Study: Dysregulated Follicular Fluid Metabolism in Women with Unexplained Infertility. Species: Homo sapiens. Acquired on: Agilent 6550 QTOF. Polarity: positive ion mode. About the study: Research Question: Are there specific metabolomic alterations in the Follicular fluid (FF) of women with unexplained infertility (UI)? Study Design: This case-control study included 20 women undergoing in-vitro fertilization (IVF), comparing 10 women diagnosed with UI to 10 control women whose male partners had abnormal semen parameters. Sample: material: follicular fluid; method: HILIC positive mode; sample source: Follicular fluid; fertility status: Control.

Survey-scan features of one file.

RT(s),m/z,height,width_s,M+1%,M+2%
887,383.035,2.6e3,20,-,-
887,395.195,2.5e3,258,-,-
887,367.200,2.4e3,357,-,-
887,361.051,2.4e3,15,-,-
887,185.136,2.3e3,162,-,-
887,429.118,2.2e3,52,-,-
887,509.272,2.2e3,20,-,-
887,475.181,2.2e3,34,-,-
887,349.080,2.2e3,44,-,-
887,568.033,2.1e3,15,-,-
887,549.300,2.1e3,133,-,-
887,550.328,2.1e3,34,-,-
887,333.961,2.0e3,24,-,-
887,467.293,1.9e3,41,-,-
887,481.276,1.9e3,38,-,-
887,623.380,1.9e3,28,-,-
887,367.232,1.8e3,65,-,-
887,382.240,1.8e3,44,-,-
887,562.330,1.8e3,47,-,-
887,563.281,1.8e3,136,-,-
887,312.196,1.7e3,228,-,-
887,348.123,1.6e3,131,-,-
887,405.020,1.6e3,15,-,-
887,636.336,1.5e3,110,-,-
887,610.354,1.4e3,27,-,-
887,481.309,1.4e3,31,-,-
887,607.351,1.4e3,19,-,-
887,469.282,1.3e3,31,-,-
891,509.305,5.3e3,52,-,-
891,493.276,5.0e3,44,-,-
891,214.004,5.0e3,34,-,-
891,492.244,4.4e3,361,31,-
891,426.269,3.6e3,49,-,-
891,377.020,3.5e3,20,-,-
891,409.242,3.4e3,262,-,-
891,339.194,3.2e3,100,-,-
891,478.229,3.1e3,330,-,-
891,455.266,3.0e3,55,-,-
891,438.237,3.0e3,231,-,-
891,331.127,3.0e3,55,-,-
